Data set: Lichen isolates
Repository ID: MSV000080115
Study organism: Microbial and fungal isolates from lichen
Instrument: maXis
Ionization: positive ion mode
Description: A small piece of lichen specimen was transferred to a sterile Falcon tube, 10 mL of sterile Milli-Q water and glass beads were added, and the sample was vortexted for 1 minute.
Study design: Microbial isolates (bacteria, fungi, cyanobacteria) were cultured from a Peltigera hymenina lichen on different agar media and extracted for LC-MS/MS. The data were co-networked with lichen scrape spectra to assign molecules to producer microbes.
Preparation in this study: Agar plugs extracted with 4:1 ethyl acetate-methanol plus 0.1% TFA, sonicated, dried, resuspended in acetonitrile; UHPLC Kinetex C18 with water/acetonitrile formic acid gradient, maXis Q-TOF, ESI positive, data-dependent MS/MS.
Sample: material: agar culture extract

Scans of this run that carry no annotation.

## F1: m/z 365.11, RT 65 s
88.69 : 0.031 | 97.03 : 0.029 | 118.09 : 0.038 | 126.21 : 0.031
127.04 : 0.029 | 132.71 : 0.036 | 161.03 : 0.033 | 187.06 : 0.034
188.04 : 0.036 | 191.54 : 0.033 | 192.10 : 0.029 | 203.02 : 0.031
203.05 : 0.123 | 251.24 : 0.038 | 254.64 : 0.032 | 263.06 : 0.032
264.58 : 0.038 | 272.06 : 0.098 | 273.08 : 0.038 | 281.08 : 0.037
305.42 : 0.032 | 349.03 : 0.035 | 349.28 : 0.033 | 349.51 : 0.035
362.09 : 0.037 | 362.59 : 0.029 | 364.96 : 0.042 | 365.10 : 1.000

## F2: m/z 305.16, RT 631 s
67.13 : 0.060 | 107.39 : 0.059 | 133.93 : 0.061 | 142.30 : 0.061
151.09 : 0.068 | 156.10 : 0.060 | 183.99 : 0.042 | 190.88 : 0.046
224.07 : 0.064 | 236.42 : 0.055 | 237.88 : 0.050 | 243.49 : 0.055
245.89 : 0.048 | 252.64 : 0.072 | 263.91 : 0.043 | 264.91 : 0.059
273.14 : 0.052 | 274.89 : 0.056 | 275.42 : 0.061 | 276.38 : 0.048
276.89 : 0.055 | 277.90 : 0.064 | 281.91 : 0.043 | 283.56 : 0.053
292.01 : 0.043 | 295.41 : 0.067 | 305.15 : 1.000 | 305.22 : 0.058

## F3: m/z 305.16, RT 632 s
110.73 : 0.071 | 117.07 : 0.071 | 128.97 : 0.079 | 149.27 : 0.075
160.95 : 0.105 | 167.14 : 0.071 | 181.13 : 0.068 | 190.02 : 0.122
201.65 : 0.073 | 203.86 : 0.071 | 205.20 : 0.068 | 225.91 : 0.069
237.89 : 0.075 | 243.90 : 0.094 | 245.08 : 0.066 | 245.88 : 0.081
260.90 : 0.084 | 263.90 : 0.071 | 269.08 : 0.084 | 275.91 : 0.077
285.05 : 0.071 | 295.84 : 0.118 | 302.13 : 0.088 | 305.08 : 0.069
305.11 : 0.077 | 305.16 : 1.000 | 305.25 : 0.068

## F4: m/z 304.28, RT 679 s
85.05 : 0.026 | 89.18 : 0.020 | 120.86 : 0.026 | 122.08 : 0.022
133.46 : 0.019 | 139.94 : 0.018 | 141.88 : 0.019 | 147.69 : 0.019
148.16 : 0.018 | 154.47 : 0.022 | 156.38 : 0.022 | 160.34 : 0.020
181.12 : 0.019 | 186.93 : 0.018 | 193.16 : 0.018 | 219.89 : 0.018
222.70 : 0.019 | 224.24 : 0.021 | 234.66 : 0.021 | 242.25 : 0.032
245.07 : 0.019 | 256.26 : 0.115 | 257.27 : 0.033 | 263.38 : 0.020
280.01 : 0.019 | 285.15 : 0.019 | 304.28 : 1.000 | 304.44 : 0.022

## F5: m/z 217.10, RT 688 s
76.76 : 0.074 | 76.98 : 0.093 | 83.03 : 0.076 | 92.98 : 0.081
101.22 : 0.088 | 119.07 : 0.067 | 122.89 : 0.108 | 122.95 : 0.062
137.18 : 0.085 | 139.48 : 0.067 | 143.61 : 0.090 | 149.39 : 0.083
156.99 : 0.104 | 160.98 : 0.086 | 164.90 : 0.063 | 177.02 : 0.081
191.74 : 0.095 | 194.93 : 0.088 | 200.15 : 0.090 | 212.53 : 0.088
216.92 : 0.088 | 217.10 : 1.000 | 217.25 : 0.053

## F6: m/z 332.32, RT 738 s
114.64 : 0.041 | 143.91 : 0.050 | 154.94 : 0.043 | 174.09 : 0.038
177.11 : 0.051 | 196.04 : 0.053 | 207.13 : 0.048 | 210.19 : 0.040
216.85 : 0.042 | 233.00 : 0.038 | 250.75 : 0.039 | 255.30 : 0.038
257.84 : 0.041 | 257.88 : 0.038 | 261.28 : 0.039 | 264.20 : 0.053
266.92 : 0.038 | 274.86 : 0.041 | 277.22 : 0.045 | 284.29 : 0.163
285.30 : 0.090 | 285.87 : 0.038 | 303.89 : 0.044 | 307.72 : 0.040
308.40 : 0.048 | 314.31 : 0.056 | 321.61 : 0.041 | 332.32 : 1.000

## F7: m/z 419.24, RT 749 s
69.71 : 0.073 | 118.82 : 0.069 | 171.71 : 0.121 | 216.50 : 0.085
257.08 : 0.089 | 289.05 : 0.083 | 321.84 : 0.066 | 325.88 : 0.083
328.08 : 0.064 | 330.13 : 0.069 | 342.92 : 0.067 | 350.87 : 0.064
354.85 : 0.066 | 377.05 : 0.106 | 377.23 : 0.074 | 399.22 : 0.074
400.36 : 0.080 | 408.82 : 0.099 | 416.31 : 0.064 | 416.39 : 0.062
417.23 : 0.083 | 419.04 : 0.067 | 419.24 : 1.000

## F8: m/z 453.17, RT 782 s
60.36 : 0.103 | 91.05 : 0.070 | 107.09 : 0.080 | 111.08 : 0.079
112.09 : 0.103 | 131.39 : 0.072 | 145.06 : 0.075 | 189.35 : 0.092
199.07 : 0.101 | 216.06 : 0.079 | 237.12 : 0.096 | 238.22 : 0.138
239.16 : 0.597 | 240.16 : 0.072 | 265.99 : 0.082 | 308.83 : 0.073
310.71 : 0.079 | 311.26 : 1.000 | 312.26 : 0.253 | 313.26 : 0.073
352.18 : 0.072 | 362.55 : 0.089 | 370.86 : 0.077 | 373.13 : 0.091
381.26 : 0.075 | 403.98 : 0.084 | 453.16 : 0.536 | 453.25 : 0.084

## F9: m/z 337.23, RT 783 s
137.31 : 0.074 | 161.14 : 0.055 | 223.94 : 0.083 | 227.07 : 0.060
233.36 : 0.074 | 235.17 : 0.066 | 239.16 : 0.206 | 244.85 : 0.079
253.84 : 0.063 | 290.09 : 0.072 | 301.08 : 0.060 | 308.87 : 0.077
335.22 : 0.059 | 337.11 : 0.065 | 337.23 : 1.000

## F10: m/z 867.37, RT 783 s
135.08 : 0.041 | 156.53 : 0.050 | 309.88 : 0.048 | 310.11 : 0.051
311.26 : 0.094 | 437.20 : 0.061 | 437.36 : 0.062 | 438.19 : 0.060
453.16 : 1.000 | 454.17 : 0.298 | 455.17 : 0.116 | 456.17 : 0.029
498.98 : 0.046 | 513.19 : 0.045 | 525.02 : 0.045 | 642.64 : 0.045

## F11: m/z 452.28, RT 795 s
76.32 : 0.032 | 138.08 : 0.040 | 151.14 : 0.032 | 163.15 : 0.028
181.53 : 0.032 | 198.05 : 0.028 | 216.06 : 0.055 | 217.09 : 0.028
220.76 : 0.033 | 233.10 : 0.030 | 237.22 : 0.051 | 263.24 : 0.028
271.91 : 0.030 | 280.26 : 0.063 | 281.26 : 0.045 | 282.92 : 0.029
308.35 : 0.035 | 311.26 : 1.000 | 312.26 : 0.200 | 313.26 : 0.060
323.23 : 0.029 | 386.81 : 0.030 | 391.22 : 0.069 | 392.22 : 0.032
434.26 : 0.202 | 435.27 : 0.101 | 446.26 : 0.030 | 452.27 : 0.406

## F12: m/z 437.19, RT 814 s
52.27 : 0.055 | 155.00 : 0.053 | 220.95 : 0.053 | 254.37 : 0.068
279.96 : 0.071 | 285.50 : 0.070 | 290.70 : 0.070 | 296.89 : 0.055
297.20 : 0.059 | 304.12 : 0.061 | 310.14 : 0.071 | 335.15 : 0.059
371.16 : 0.073 | 378.00 : 0.064 | 392.16 : 0.059 | 392.22 : 0.058
397.22 : 0.058 | 399.00 : 0.078 | 402.55 : 0.070 | 407.83 : 0.068
417.76 : 0.062 | 421.26 : 0.067 | 421.36 : 0.134 | 434.14 : 0.061
435.26 : 0.064 | 437.06 : 0.074 | 437.19 : 1.000 | 437.35 : 0.058

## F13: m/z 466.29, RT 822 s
51.73 : 0.074 | 51.78 : 0.065 | 93.06 : 0.054 | 97.06 : 0.057
121.09 : 0.085 | 123.12 : 0.065 | 124.81 : 0.070 | 135.12 : 0.059
154.65 : 0.060 | 163.15 : 0.087 | 164.43 : 0.056 | 181.81 : 0.059
220.02 : 0.060 | 237.09 : 0.060 | 251.19 : 0.105 | 294.28 : 0.051
297.22 : 0.056 | 300.30 : 0.073 | 305.11 : 0.057 | 325.27 : 1.000
326.27 : 0.294 | 327.28 : 0.065 | 335.16 : 0.082 | 354.83 : 0.065
365.17 : 0.060 | 377.86 : 0.057 | 424.17 : 0.085 | 431.12 : 0.060

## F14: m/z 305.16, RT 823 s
77.93 : 0.061 | 92.38 : 0.049 | 100.76 : 0.059 | 101.96 : 0.057
108.29 : 0.053 | 109.78 : 0.050 | 125.63 : 0.056 | 163.86 : 0.070
185.92 : 0.061 | 187.92 : 0.072 | 229.25 : 0.055 | 229.41 : 0.048
238.90 : 0.053 | 239.17 : 0.053 | 240.59 : 0.050 | 244.12 : 0.054
244.38 : 0.055 | 253.93 : 0.054 | 257.07 : 0.059 | 267.21 : 0.070
271.35 : 0.059 | 280.86 : 0.109 | 288.93 : 0.057 | 302.91 : 0.054
303.13 : 0.048 | 305.16 : 1.000 | 305.20 : 0.065 | 305.30 : 0.093

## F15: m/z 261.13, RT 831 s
48.30 : 0.034 | 54.06 : 0.037 | 86.72 : 0.032 | 103.22 : 0.036
109.11 : 0.028 | 111.19 : 0.038 | 114.40 : 0.043 | 122.80 : 0.045
124.73 : 0.028 | 153.21 : 0.030 | 172.95 : 0.032 | 180.02 : 0.032
188.05 : 0.031 | 196.94 : 0.039 | 200.58 : 0.039 | 205.59 : 0.039
208.53 : 0.033 | 215.37 : 0.034 | 217.88 : 0.028 | 217.94 : 0.028
218.76 : 0.032 | 219.27 : 0.032 | 220.11 : 0.041 | 233.81 : 0.043
234.74 : 0.036 | 235.88 : 0.039 | 260.95 : 0.039 | 261.13 : 1.000

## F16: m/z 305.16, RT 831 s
50.43 : 0.061 | 97.02 : 0.074 | 128.89 : 0.068 | 145.86 : 0.053
146.43 : 0.054 | 203.84 : 0.061 | 231.86 : 0.057 | 234.09 : 0.065
239.18 : 0.074 | 245.07 : 0.057 | 245.89 : 0.061 | 262.86 : 0.056
303.09 : 0.064 | 305.15 : 1.000 | 305.21 : 0.070 | 305.24 : 0.077

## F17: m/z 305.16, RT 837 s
62.01 : 0.043 | 81.17 : 0.059 | 84.09 : 0.042 | 121.33 : 0.048
130.84 : 0.048 | 139.40 : 0.057 | 140.80 : 0.063 | 142.08 : 0.044
148.22 : 0.046 | 190.93 : 0.042 | 196.37 : 0.045 | 210.75 : 0.056
213.09 : 0.049 | 213.94 : 0.046 | 248.94 : 0.043 | 254.61 : 0.058
255.34 : 0.043 | 259.46 : 0.065 | 265.87 : 0.043 | 274.14 : 0.050
280.87 : 0.051 | 281.92 : 0.051 | 285.17 : 0.044 | 290.18 : 0.045
303.14 : 0.119 | 303.19 : 0.043 | 305.16 : 1.000 | 305.20 : 0.045

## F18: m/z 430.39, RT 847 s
57.08 : 0.029 | 64.05 : 0.035 | 116.06 : 0.038 | 121.03 : 0.041
133.27 : 0.038 | 153.96 : 0.031 | 158.42 : 0.038 | 162.93 : 0.034
208.95 : 0.057 | 210.96 : 0.042 | 218.07 : 0.032 | 248.11 : 0.029
253.68 : 0.036 | 296.90 : 0.035 | 304.27 : 0.032 | 305.83 : 0.028
309.76 : 0.034 | 311.29 : 0.462 | 312.30 : 0.061 | 313.30 : 0.062
316.82 : 0.028 | 385.86 : 0.033 | 395.99 : 0.028 | 403.85 : 0.035
405.98 : 0.028 | 428.22 : 0.089 | 430.26 : 0.030 | 430.39 : 1.000

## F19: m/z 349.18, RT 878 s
79.30 : 0.069 | 90.21 : 0.075 | 105.05 : 0.075 | 143.19 : 0.071
151.24 : 0.078 | 174.84 : 0.099 | 175.03 : 0.065 | 208.97 : 0.075
216.44 : 0.082 | 224.37 : 0.065 | 257.17 : 0.088 | 285.17 : 0.112
319.28 : 0.067 | 334.69 : 0.092 | 347.19 : 0.078 | 347.27 : 0.069
349.14 : 0.054 | 349.18 : 1.000

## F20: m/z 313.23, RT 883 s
54.97 : 0.063 | 86.92 : 0.052 | 122.95 : 0.049 | 129.35 : 0.059
130.22 : 0.075 | 155.08 : 0.067 | 167.14 : 0.059 | 179.04 : 0.065
187.56 : 0.071 | 193.85 : 0.069 | 208.04 : 0.059 | 226.37 : 0.075
234.98 : 0.051 | 238.32 : 0.051 | 247.07 : 0.055 | 252.72 : 0.056
257.15 : 0.057 | 257.23 : 0.055 | 271.16 : 0.079 | 271.91 : 0.052
289.17 : 0.056 | 291.21 : 0.059 | 296.40 : 0.059 | 311.27 : 0.060
311.31 : 0.060 | 313.08 : 0.053 | 313.17 : 0.063 | 313.23 : 1.000

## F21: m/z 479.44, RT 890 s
125.10 : 0.064 | 125.11 : 0.093 | 128.97 : 0.080 | 177.10 : 0.064
223.04 : 0.063 | 287.13 : 0.093 | 320.30 : 0.078 | 321.33 : 0.126
329.06 : 0.086 | 339.30 : 0.099 | 347.18 : 0.072 | 364.99 : 0.077
389.33 : 0.077 | 405.36 : 0.078 | 412.94 : 0.077 | 421.36 : 0.129
448.88 : 0.066 | 459.07 : 0.080 | 459.41 : 0.082 | 461.20 : 0.064
461.43 : 0.553 | 462.00 : 0.066 | 462.43 : 0.204 | 463.43 : 0.162
476.28 : 0.071 | 479.29 : 0.074 | 479.33 : 0.066 | 479.44 : 1.000

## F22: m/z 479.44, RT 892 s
107.37 : 0.065 | 125.11 : 0.134 | 130.97 : 0.074 | 171.03 : 0.065
173.16 : 0.072 | 189.18 : 0.094 | 192.94 : 0.069 | 203.10 : 0.075
214.92 : 0.080 | 223.11 : 0.070 | 228.78 : 0.072 | 321.33 : 0.449
322.33 : 0.079 | 359.47 : 0.067 | 417.96 : 0.070 | 421.34 : 0.122
421.36 : 0.075 | 424.39 : 0.090 | 444.62 : 0.084 | 452.17 : 0.079
461.43 : 0.166 | 462.44 : 0.161 | 465.06 : 0.072 | 476.22 : 0.070
477.42 : 0.075 | 479.08 : 0.077 | 479.29 : 0.122 | 479.44 : 1.000

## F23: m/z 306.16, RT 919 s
48.26 : 0.234 | 56.55 : 0.273 | 72.94 : 0.260 | 107.47 : 0.227
107.98 : 0.312 | 144.35 : 0.260 | 149.03 : 0.331 | 170.91 : 0.240
199.27 : 0.240 | 207.05 : 0.331 | 212.24 : 0.253 | 218.87 : 0.273
263.92 : 0.286 | 267.27 : 0.318 | 287.24 : 0.260 | 291.23 : 0.370
299.93 : 0.299 | 306.16 : 1.000

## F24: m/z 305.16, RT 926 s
59.38 : 0.026 | 109.87 : 0.034 | 110.17 : 0.034 | 119.91 : 0.027
135.56 : 0.028 | 149.02 : 0.073 | 167.03 : 0.036 | 180.74 : 0.028
197.45 : 0.034 | 208.83 : 0.031 | 214.00 : 0.031 | 235.12 : 0.026
235.15 : 0.026 | 245.56 : 0.031 | 246.14 : 0.032 | 262.86 : 0.039
263.90 : 0.026 | 264.51 : 0.029 | 279.71 : 0.029 | 293.68 : 0.026
295.38 : 0.028 | 303.15 : 0.041 | 303.18 : 0.025 | 303.52 : 0.027
304.92 : 0.054 | 305.07 : 0.034 | 305.16 : 1.000 | 305.25 : 0.041

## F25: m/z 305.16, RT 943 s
72.47 : 0.028 | 85.05 : 0.032 | 86.20 : 0.029 | 105.83 : 0.034
106.54 : 0.033 | 118.48 : 0.028 | 127.11 : 0.029 | 141.91 : 0.028
145.66 : 0.028 | 149.02 : 0.110 | 164.17 : 0.028 | 168.07 : 0.028
174.46 : 0.032 | 189.73 : 0.031 | 190.87 : 0.032 | 217.90 : 0.030
229.93 : 0.032 | 237.82 : 0.035 | 251.80 : 0.031 | 253.90 : 0.031
258.12 : 0.027 | 267.47 : 0.028 | 273.22 : 0.028 | 282.93 : 0.026
298.41 : 0.028 | 303.15 : 0.029 | 304.80 : 0.027 | 305.16 : 1.000

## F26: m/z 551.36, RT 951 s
61.14 : 0.040 | 87.75 : 0.034 | 125.10 : 0.036 | 141.02 : 0.054
143.06 : 0.045 | 156.08 : 0.044 | 197.97 : 0.037 | 227.04 : 0.055
230.10 : 0.043 | 238.89 : 0.046 | 267.19 : 0.037 | 276.11 : 0.034
302.92 : 0.037 | 331.27 : 0.040 | 413.94 : 0.045 | 417.89 : 0.046
425.22 : 0.039 | 426.22 : 0.040 | 437.90 : 0.040 | 465.24 : 0.042
466.94 : 0.044 | 467.23 : 0.042 | 490.89 : 0.049 | 539.15 : 0.040
545.02 : 0.036 | 548.29 : 0.035 | 551.23 : 0.038 | 551.35 : 1.000

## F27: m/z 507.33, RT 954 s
155.07 : 0.063 | 155.60 : 0.036 | 157.05 : 0.034 | 177.54 : 0.034
184.76 : 0.030 | 217.11 : 0.037 | 233.09 : 0.040 | 242.66 : 0.039
243.13 : 0.034 | 270.99 : 0.031 | 303.55 : 0.035 | 331.11 : 0.033
353.45 : 0.031 | 381.19 : 0.052 | 394.75 : 0.037 | 394.93 : 0.031
421.22 : 0.038 | 422.22 : 0.051 | 463.37 : 0.031 | 476.29 : 0.034
491.26 : 0.031 | 495.68 : 0.036 | 497.32 : 0.036 | 500.50 : 0.033
504.31 : 0.032 | 504.80 : 0.033 | 507.04 : 0.033 | 507.33 : 1.000

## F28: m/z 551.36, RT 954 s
123.22 : 0.066 | 127.04 : 0.042 | 161.11 : 0.056 | 173.09 : 0.048
174.12 : 0.072 | 194.93 : 0.043 | 226.95 : 0.048 | 230.11 : 0.043
239.16 : 0.048 | 265.10 : 0.062 | 281.90 : 0.050 | 283.02 : 0.051
295.98 : 0.045 | 315.17 : 0.045 | 345.22 : 0.052 | 368.70 : 0.062
420.29 : 0.050 | 443.30 : 0.045 | 452.01 : 0.049 | 465.25 : 0.044
466.25 : 0.059 | 482.24 : 0.055 | 512.06 : 0.049 | 527.30 : 0.044
549.31 : 0.042 | 551.11 : 0.042 | 551.36 : 1.000 | 551.43 : 0.047

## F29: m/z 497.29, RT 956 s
95.77 : 0.070 | 98.98 : 0.058 | 107.09 : 0.061 | 121.11 : 0.073
123.12 : 0.057 | 124.02 : 0.054 | 149.13 : 0.055 | 159.97 : 0.052
173.03 : 0.078 | 181.16 : 0.054 | 195.11 : 0.065 | 236.50 : 0.074
267.41 : 0.078 | 325.18 : 0.071 | 325.27 : 1.000 | 326.28 : 0.231
327.27 : 0.100 | 328.25 : 0.060 | 336.79 : 0.055 | 346.90 : 0.052
362.92 : 0.062 | 373.73 : 0.077 | 409.25 : 0.070 | 454.98 : 0.062
455.31 : 0.057 | 456.30 : 0.065 | 476.39 : 0.081 | 493.38 : 0.052

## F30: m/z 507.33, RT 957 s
59.75 : 0.045 | 155.07 : 0.067 | 156.08 : 0.042 | 185.08 : 0.033
185.12 : 0.041 | 212.46 : 0.045 | 226.96 : 0.032 | 231.04 : 0.041
243.12 : 0.043 | 244.12 : 0.037 | 270.65 : 0.053 | 279.46 : 0.032
294.16 : 0.039 | 296.18 : 0.032 | 317.26 : 0.036 | 317.33 : 0.040
353.07 : 0.045 | 371.15 : 0.036 | 373.19 : 0.037 | 421.22 : 0.075
426.99 : 0.034 | 443.02 : 0.035 | 449.26 : 0.045 | 498.66 : 0.037
505.23 : 0.036 | 505.33 : 0.034 | 507.33 : 1.000 | 507.39 : 0.034
